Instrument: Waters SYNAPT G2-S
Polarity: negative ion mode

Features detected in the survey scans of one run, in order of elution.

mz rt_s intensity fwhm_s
425.209 1046 2.8e2 148
255.031 1046 1.9e2 29
209.079 1049 2.7e2 26
386.973 1049 2.5e2 61
594.626 1049 2.2e2 38
250.925 1049 2.0e2 17
274.861 1052 3.6e2 136
381.235 1052 3.0e2 87
251.038 1052 2.6e2 113
505.168 1052 2.5e2 32
354.074 1052 2.4e2 44
352.157 1052 2.2e2 23
295.028 1052 2.2e2 23
213.941 1052 2.0e2 21
1032.579 1055 4.0e2 29
764.301 1055 3.2e2 102
265.012 1055 3.0e2 55
126.859 1055 2.9e2 119
241.021 1055 2.7e2 23
229.061 1058 3.0e2 90
180.793 1058 2.8e2 18
315.081 1058 2.6e2 52
298.136 1058 2.6e2 44
365.102 1058 2.3e2 35
323.046 1058 2.2e2 26
768.429 1058 2.2e2 26
1049.607 1061 3.6e2 20
290.974 1061 3.3e2 165
249.025 1061 3.2e2 99
365.023 1061 2.7e2 84
222.077 1061 2.5e2 195
171.040 1061 2.5e2 18
257.956 1061 2.2e2 69
492.179 1061 1.9e2 43
371.109 1064 4.1e2 379
1074.610 1064 3.5e2 20
235.841 1064 3.4e2 84
251.073 1064 3.1e2 29
351.058 1064 2.9e2 46
327.008 1064 2.0e2 29
272.132 1064 1.6e2 21
293.033 1068 4.0e2 87
485.172 1068 3.3e2 148
243.108 1068 3.2e2 105
355.120 1068 3.2e2 55
247.081 1068 2.6e2 52
213.035 1068 2.6e2 35
298.048 1068 2.5e2 64
92.894 1068 2.2e2 29
475.983 1068 2.0e2 49
267.099 1071 4.1e2 366
84.908 1071 4.0e2 209
502.966 1071 3.8e2 216
186.974 1071 3.6e2 177
1061.448 1071 3.4e2 67
336.106 1071 3.2e2 125
527.122 1071 3.0e2 73
359.131 1071 2.8e2 58
265.909 1071 2.7e2 61
571.140 1071 2.5e2 40
68.970 1071 2.4e2 20
397.019 1071 2.3e2 23
209.018 1071 1.9e2 35
267.061 1075 4.0e2 194
253.052 1075 4.0e2 367
1077.631 1075 3.8e2 20
194.958 1075 3.0e2 32
616.128 1075 2.8e2 44
222.760 1075 2.8e2 93
516.145 1075 2.8e2 84
286.040 1075 2.3e2 75
117.885 1075 2.3e2 70
173.939 1075 2.3e2 46
243.072 1075 1.9e2 40
662.590 1075 1.9e2 35
570.135 1075 1.9e2 29
367.224 1078 4.1e2 108
395.246 1078 3.5e2 96
353.087 1078 3.2e2 55
339.131 1078 3.1e2 58
504.963 1078 3.0e2 130
130.945 1078 2.6e2 67
310.037 1078 2.6e2 40
792.205 1078 2.4e2 131
313.063 1078 2.3e2 61
339.055 1078 2.0e2 38
1090.633 1081 3.5e2 18
473.987 1081 2.6e2 98
478.982 1081 2.4e2 76
345.013 1081 2.3e2 52
320.888 1081 2.1e2 20
1116.641 1081 1.9e2 15
228.077 1084 3.1e2 18
248.942 1084 3.0e2 111
365.023 1084 2.7e2 84
267.026 1084 2.6e2 78
278.043 1084 2.2e2 101
951.331 1084 1.9e2 37
241.994 1087 3.6e2 299
505.964 1087 3.4e2 186
1063.261 1087 3.2e2 145
341.146 1087 2.8e2 105
180.012 1087 2.5e2 41
300.016 1087 2.2e2 29
265.084 1087 2.0e2 41
377.136 1090 3.9e2 373
476.986 1090 3.8e2 64
298.022 1090 3.4e2 58
659.162 1090 3.0e2 174
585.151 1090 2.8e2 110
474.984 1090 2.7e2 113
352.158 1090 2.6e2 73
178.971 1090 2.5e2 84
439.219 1090 2.4e2 35
517.201 1090 2.2e2 32
299.042 1090 1.8e2 43
227.082 1093 4.1e2 128
441.042 1093 3.1e2 142
499.182 1093 2.8e2 98
275.067 1093 2.8e2 116
211.057 1093 2.6e2 107
509.963 1093 2.3e2 93
474.991 1093 2.2e2 52
84.960 1093 2.1e2 29
431.037 1096 3.6e2 50
479.201 1096 3.2e2 84
263.035 1096 3.0e2 87
363.088 1096 3.0e2 134
298.849 1096 2.7e2 58
470.988 1096 2.2e2 41
294.028 1096 1.9e2 23
340.816 1099 3.7e2 195
273.862 1099 2.5e2 159
140.848 1099 2.2e2 41
239.005 1099 2.1e2 26
768.430 1099 2.1e2 26
325.027 1099 2.1e2 14
317.097 1099 2.0e2 38
295.077 1104 3.8e2 23
260.943 1104 2.8e2 58
167.968 1104 2.7e2 37
92.894 1104 2.7e2 20
351.011 1104 2.6e2 40
738.393 1104 2.4e2 64
224.721 1104 2.0e2 20
329.114 1104 1.9e2 26
491.164 1107 3.7e2 87
327.071 1107 3.4e2 58
367.080 1107 3.0e2 84
443.141 1107 3.0e2 227
356.784 1107 2.7e2 44
468.727 1107 2.6e2 84
237.985 1107 2.4e2 35
355.156 1107 2.3e2 41
143.846 1107 2.2e2 70
323.103 1107 2.0e2 38
297.062 1110 3.5e2 229
411.172 1110 2.9e2 142
237.063 1110 2.6e2 110
68.970 1110 2.3e2 75
238.974 1110 2.2e2 29
756.393 1110 2.1e2 40
143.899 1110 2.0e2 15
421.073 1113 4.0e2 98
333.086 1113 3.1e2 226
270.864 1113 2.9e2 90
425.103 1113 2.8e2 124
228.077 1113 2.4e2 61
529.234 1113 2.2e2 76
655.204 1113 2.1e2 35
333.816 1113 2.1e2 35
548.976 1113 1.8e2 15
919.377 1116 3.7e2 50
507.962 1116 3.7e2 189
377.024 1116 3.3e2 98
517.005 1116 3.3e2 221
265.853 1116 2.8e2 32
309.094 1116 2.2e2 90
341.019 1116 2.1e2 58
287.117 1116 1.8e2 44
251.074 1119 2.6e2 58
248.075 1119 2.4e2 105
281.037 1119 1.9e2 58
255.068 1119 1.8e2 32
504.963 1122 3.4e2 66
571.141 1122 2.9e2 29
387.146 1122 2.7e2 140
362.037 1122 2.4e2 26
921.379 1122 2.0e2 23
140.951 1122 2.0e2 38
206.918 1125 3.5e2 142
289.957 1125 3.5e2 116
471.161 1125 2.9e2 73
441.093 1125 2.9e2 46
295.027 1125 2.6e2 29
315.081 1125 2.5e2 38
253.017 1125 1.8e2 35
327.044 1125 1.7e2 29
940.310 1128 4.1e2 20
230.902 1128 4.0e2 364
